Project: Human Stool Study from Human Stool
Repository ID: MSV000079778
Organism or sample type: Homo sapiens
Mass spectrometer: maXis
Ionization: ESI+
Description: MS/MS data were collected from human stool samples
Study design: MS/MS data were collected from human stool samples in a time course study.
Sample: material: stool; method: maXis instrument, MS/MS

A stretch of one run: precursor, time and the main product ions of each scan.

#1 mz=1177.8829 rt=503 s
+++, > 50 %: 357.2817. ++, 15–50 %: 785.5945; 375.2899; 358.2828. +, ≤ 15 %: 786.5961; 767.5823; 393.2994; 376.2926; 359.2849; 339.2685.

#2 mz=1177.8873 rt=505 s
+++, > 50 %: 357.2826. ++, 15–50 %: 785.5959; 375.2906; 358.2836. +, ≤ 15 %: 786.5963; 393.3008; 376.2928; 359.2860; 340.2724; 339.2690.

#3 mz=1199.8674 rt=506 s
+++, > 50 %: 415.2832. ++, 15–50 %: 416.2860. +, ≤ 15 %: 809.5774; 808.5767; 807.5776; 434.2948; 433.2921; 417.2867; 413.2661.

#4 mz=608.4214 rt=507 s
+++, > 50 %: 357.2776. ++, 15–50 %: 467.2711; 450.2638; 449.2565; 447.2430; 431.2500; 358.2826. +, ≤ 15 %: 429.2261; 339.2657; 247.1685.

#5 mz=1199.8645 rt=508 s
+++, > 50 %: 415.2826. ++, 15–50 %: 416.2858. +, ≤ 15 %: 808.5776; 807.5735; 434.2958; 433.2927; 417.2884; 414.2687; 413.2667.

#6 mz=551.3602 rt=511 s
+++, > 50 %: 180.1017. ++, 15–50 %: 259.1796; 136.1118. +, ≤ 15 %: 426.2752; 305.1873; 301.1880; 260.1826; 181.1040; 137.1146; 126.0909.

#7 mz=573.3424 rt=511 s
+++, > 50 %: 327.1666; 315.1667; 202.0835. ++, 15–50 %: 573.3427; 316.1717; 148.0723; 146.0576. +, ≤ 15 %: 317.1673; 281.1610; 203.0873.

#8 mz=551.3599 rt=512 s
+++, > 50 %: 180.1015. ++, 15–50 %: 259.1791; 136.1121. +, ≤ 15 %: 426.2736; 305.1849; 261.1954; 260.1830; 181.1035; 137.1128; 126.0917.

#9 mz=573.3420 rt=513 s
+++, > 50 %: 315.1669; 202.0816. ++, 15–50 %: 573.3453; 327.1672; 149.0790; 148.0745; 146.0597. +, ≤ 15 %: 373.2285; 269.1602; 203.0826.

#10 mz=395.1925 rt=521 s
+++, > 50 %: 353.1741; 155.0695. ++, 15–50 %: 393.2588; 307.1695; 291.1226; 228.2047; 149.1332; 145.0980; 127.0792; 125.0636.

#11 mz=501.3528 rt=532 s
+++, > 50 %: 501.3532. ++, 15–50 %: 499.3424; 335.2552; 173.1286; 163.1414. +, ≤ 15 %: 338.2707; 207.1250; 179.1085; 165.0569; 135.1194.

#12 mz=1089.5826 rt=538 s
+++, > 50 %: 641.3022; 561.2394; 543.2279. ++, 15–50 %: 659.3120; 642.3043; 562.2437; 544.2321. +, ≤ 15 %: 740.3751; 739.3741; 643.3069.

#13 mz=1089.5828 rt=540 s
+++, > 50 %: 641.3004; 561.2390; 543.2281. ++, 15–50 %: 660.3168; 659.3109; 642.3000; 562.2399; 544.2302. +, ≤ 15 %: 739.3797; 643.3049.

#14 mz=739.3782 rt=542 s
+++, > 50 %: 373.1990. ++, 15–50 %: 390.2654; 387.2174; 374.2047; 355.1841. +, ≤ 15 %: 389.2702; 389.1886; 388.2133; 385.1980; 287.1230.

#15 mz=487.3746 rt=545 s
+++, > 50 %: 487.3749. ++, 15–50 %: 215.1419. +, ≤ 15 %: 485.3367; 336.0706; 310.0645; 273.0150; 261.1487; 189.1602; 145.1012; 107.0878.

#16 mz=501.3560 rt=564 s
+++, > 50 %: 501.3528. ++, 15–50 %: 445.2741. +, ≤ 15 %: 499.3716; 440.2887; 419.1455; 401.1406; 357.1230; 341.1300; 327.0688; 146.9824.

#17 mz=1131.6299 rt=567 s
+++, > 50 %: 669.3315; 589.2700; 571.2576. ++, 15–50 %: 767.4014; 687.3408; 670.3346; 590.2720; 572.2607. +, ≤ 15 %: 688.3478; 671.3311.

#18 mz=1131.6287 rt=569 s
+++, > 50 %: 669.3326; 589.2696. ++, 15–50 %: 767.4052; 687.3422; 670.3354; 590.2720; 572.2610; 571.2587. +, ≤ 15 %: 688.3467; 671.3369.

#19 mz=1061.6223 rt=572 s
+++, > 50 %: 697.3998; 669.3311; 599.3254; 351.1845; 333.1740. ++, 15–50 %: 698.3996; 600.3340; 589.2698; 571.2566; 334.1783.

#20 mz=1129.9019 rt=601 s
+++, > 50 %: 359.2961. ++, 15–50 %: 360.2990. +, ≤ 15 %: 361.3011; 342.2867; 341.2844; 323.2731; 263.1997; 209.1527; 195.1375; 149.1319.

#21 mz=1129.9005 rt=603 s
+++, > 50 %: 359.2957. ++, 15–50 %: 360.2989. +, ≤ 15 %: 361.3002; 342.2874; 341.2843; 323.2741; 263.2011; 249.1845; 195.1383; 177.1636.

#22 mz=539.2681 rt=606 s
+++, > 50 %: 539.2687. +, ≤ 15 %: 523.2302; 510.2352; 480.2501; 479.2415; 411.3524; 399.3294; 271.2084; 135.0576; 121.1238.

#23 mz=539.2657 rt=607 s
+++, > 50 %: 539.2653. +, ≤ 15 %: 521.2767; 501.9530; 451.2010; 417.2639; 341.1862; 301.1339; 195.1400; 152.1209; 151.1100.

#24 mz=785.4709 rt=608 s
+++, > 50 %: 785.4742; 409.1983. ++, 15–50 %: 674.5205; 422.3445; 422.3154; 410.1917; 406.0021; 359.1414; 173.1343; 141.0547.

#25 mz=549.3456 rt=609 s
+++, > 50 %: 257.1647. ++, 15–50 %: 258.1683; 180.1007. +, ≤ 15 %: 423.2683; 335.1769; 259.1709; 255.1451; 229.1653; 227.1145; 181.1107.

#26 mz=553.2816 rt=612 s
+++, > 50 %: 553.2814. ++, 15–50 %: 551.3556. +, ≤ 15 %: 535.2864; 526.2916; 525.2869; 509.2570; 481.2480; 473.3359; 465.2264; 343.2268.

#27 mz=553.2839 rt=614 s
+++, > 50 %: 553.2852. ++, 15–50 %: 551.3542. +, ≤ 15 %: 525.2874; 524.2410; 510.2588; 509.2505; 489.8161; 419.2294; 258.1694; 257.1649.

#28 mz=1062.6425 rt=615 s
+++, > 50 %: 1062.6396. +, ≤ 15 %: 770.4037; 685.4371; 591.3811; 568.0127; 440.2183; 407.2410; 368.3404; 295.2646; 173.0808.

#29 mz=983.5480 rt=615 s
+++, > 50 %: 983.5403. +, ≤ 15 %: 613.3550; 523.3301; 493.3068; 397.2579; 319.2317; 308.1353; 239.1000; 173.0804; 153.9752.

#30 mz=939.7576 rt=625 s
+++, > 50 %: 639.4908. ++, 15–50 %: 640.4946; 375.2415; 357.2321; 339.2220. +, ≤ 15 %: 642.4905; 641.4962; 376.2470; 358.2351; 340.2251.

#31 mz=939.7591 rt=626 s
+++, > 50 %: 639.4908. ++, 15–50 %: 640.4935; 375.2430; 357.2323; 339.2208. +, ≤ 15 %: 641.4960; 376.2457; 358.2347; 340.2248.

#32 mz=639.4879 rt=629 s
+++, > 50 %: 357.2313; 339.2210. ++, 15–50 %: 639.4942; 375.2455; 358.2392; 353.2717; 343.2154; 340.2217; 323.2480; 321.2062.

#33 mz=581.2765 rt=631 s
+++, > 50 %: 537.2879. ++, 15–50 %: 579.2609; 538.2917. +, ≤ 15 %: 539.2953; 522.2660; 520.2767; 520.2436; 508.2474; 450.2457; 323.2478.

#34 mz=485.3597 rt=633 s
+++, > 50 %: 485.3572. ++, 15–50 %: 321.2768. +, ≤ 15 %: 404.1817; 338.0871; 324.0905; 322.2784; 251.1900; 217.1974; 187.0672; 131.0064.

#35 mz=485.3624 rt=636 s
+++, > 50 %: 485.3599. ++, 15–50 %: 321.2766. +, ≤ 15 %: 482.3218; 423.3579; 359.1241; 335.0747; 322.2807; 319.1992; 163.1483; 143.0898.

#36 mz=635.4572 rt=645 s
+++, > 50 %: 355.2141; 337.2075. ++, 15–50 %: 635.4562; 374.2290; 373.2278. +, ≤ 15 %: 356.2188; 338.2096; 328.2304; 322.2442; 321.2415.

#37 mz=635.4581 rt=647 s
+++, > 50 %: 373.2259; 355.2162. ++, 15–50 %: 635.4604; 356.2204; 338.2104; 337.2055. +, ≤ 15 %: 374.2316; 335.2565; 327.2306; 321.2409.

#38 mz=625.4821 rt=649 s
+++, > 50 %: 327.2296. ++, 15–50 %: 622.0305; 328.2328; 321.2397. +, ≤ 15 %: 623.0339; 329.2404; 329.2328; 325.2084; 324.2346; 322.2450.

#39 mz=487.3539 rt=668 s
+++, > 50 %: 487.3592. +, ≤ 15 %: 485.3613; 449.2509; 416.0717; 348.0804; 341.1853; 331.2318; 278.0081; 208.1157; 127.1176.

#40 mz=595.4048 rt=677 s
+++, > 50 %: 335.1872; 317.1788. ++, 15–50 %: 336.1907; 318.1830. +, ≤ 15 %: 470.2653; 323.1495; 321.1755; 283.1341; 282.1265; 247.1670.

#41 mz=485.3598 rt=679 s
+++, > 50 %: 485.3616. +, ≤ 15 %: 443.4050; 329.1679; 317.1741; 265.0482; 218.1090; 207.1793; 176.1047; 173.0764; 107.0866.

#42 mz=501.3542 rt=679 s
+++, > 50 %: 501.3546. +, ≤ 15 %: 462.3635; 406.7587; 317.1892; 280.1701; 273.1844; 269.1741; 169.0863; 140.9884; 107.0845.

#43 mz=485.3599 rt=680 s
+++, > 50 %: 485.3619. ++, 15–50 %: 321.2805. +, ≤ 15 %: 402.9912; 346.0273; 335.1826; 327.1101; 309.1404; 283.9693; 140.0648; 136.1173.

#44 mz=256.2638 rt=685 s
+++, > 50 %: 256.2644. ++, 15–50 %: 215.8853; 156.8816; 117.9597; 102.0956. +, ≤ 15 %: 233.8967; 217.8919; 165.2001; 157.0310; 107.0907.

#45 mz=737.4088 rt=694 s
+++, > 50 %: 391.1873. ++, 15–50 %: 735.4753; 393.1892; 392.1896. +, ≤ 15 %: 395.1849; 389.2435; 389.1930; 388.2218; 387.2144; 369.2039.

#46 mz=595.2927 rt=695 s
+++, > 50 %: 595.2914. ++, 15–50 %: 535.2705; 467.2759; 391.1837. +, ≤ 15 %: 592.6699; 567.2884; 561.9673; 551.2097; 478.2582; 346.2523.

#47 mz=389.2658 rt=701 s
+++, > 50 %: 389.2628. ++, 15–50 %: 387.2131; 287.1273; 183.0143; 168.9971; 154.9828. +, ≤ 15 %: 239.1820; 177.0024; 141.0023; 116.9615.

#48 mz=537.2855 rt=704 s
+++, > 50 %: 537.2880. ++, 15–50 %: 510.2927; 509.2901. +, ≤ 15 %: 522.2598; 508.2406; 463.2398; 438.2753; 437.2683; 421.2415; 267.1482.

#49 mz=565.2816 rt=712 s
+++, > 50 %: 565.2801. +, ≤ 15 %: 536.2886; 534.2462; 533.2510; 508.2381; 507.2335; 448.2251; 425.1574; 184.0811; 107.9684.

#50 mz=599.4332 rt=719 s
+++, > 50 %: 337.2059. ++, 15–50 %: 355.2204; 338.2103; 320.2015; 319.1939; 197.0710. +, ≤ 15 %: 303.2233; 166.0797; 130.1541; 112.0841.

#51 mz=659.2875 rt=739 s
+++, > 50 %: 659.2859; 335.2569. +, ≤ 15 %: 616.1553; 351.2278; 347.2123; 344.2303; 299.1357; 297.1656; 284.8673; 214.1346.

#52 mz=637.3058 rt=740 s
+++, > 50 %: 581.2424; 335.2548; 327.2278. ++, 15–50 %: 637.3116; 582.2516; 525.1823; 393.0872; 337.0247; 325.2154; 147.1128.

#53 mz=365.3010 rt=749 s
+++, > 50 %: 223.0941. ++, 15–50 %: 365.3024; 325.2149; 291.1730; 279.1499; 235.0910; 211.0946; 205.0861; 189.0824; 155.0322.

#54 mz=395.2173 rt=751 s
+++, > 50 %: 189.0029; 174.9883; 173.0090; 167.0334; 160.9921. ++, 15–50 %: 313.1676; 209.0806; 184.9857; 177.0008; 156.9767.

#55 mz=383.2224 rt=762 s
+++, > 50 %: 383.2216. ++, 15–50 %: 171.0001; 139.1108. +, ≤ 15 %: 341.1773; 299.2074; 205.8960; 190.9945; 176.9835; 172.9850; 163.1442.

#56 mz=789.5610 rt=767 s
+++, > 50 %: 789.5630; 787.5423. ++, 15–50 %: 184.0721. +, ≤ 15 %: 415.2783; 409.1996; 397.2677; 396.2577; 395.2496; 231.1320; 177.1214.

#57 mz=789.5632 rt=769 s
+++, > 50 %: 789.5595; 787.5504. ++, 15–50 %: 397.2701. +, ≤ 15 %: 787.4594; 415.2796; 409.2008; 409.1735; 395.2495; 248.8570; 198.0183.

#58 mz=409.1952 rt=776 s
+++, > 50 %: 409.1944. ++, 15–50 %: 312.1245; 311.1218; 293.1136; 242.0518; 200.9987; 173.0067. +, ≤ 15 %: 323.1524; 118.9801; 116.9873.

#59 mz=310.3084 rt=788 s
+++, > 50 %: 310.3099. +, ≤ 15 %: 291.8743; 253.1459; 205.1893; 197.0625; 172.1215; 167.0750; 163.0732; 158.1560; 87.9775.

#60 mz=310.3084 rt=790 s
+++, > 50 %: 310.3058. ++, 15–50 %: 168.1428. +, ≤ 15 %: 290.0430; 284.2965; 207.0984; 195.0861; 180.0163; 164.8802; 124.0890; 95.0846.
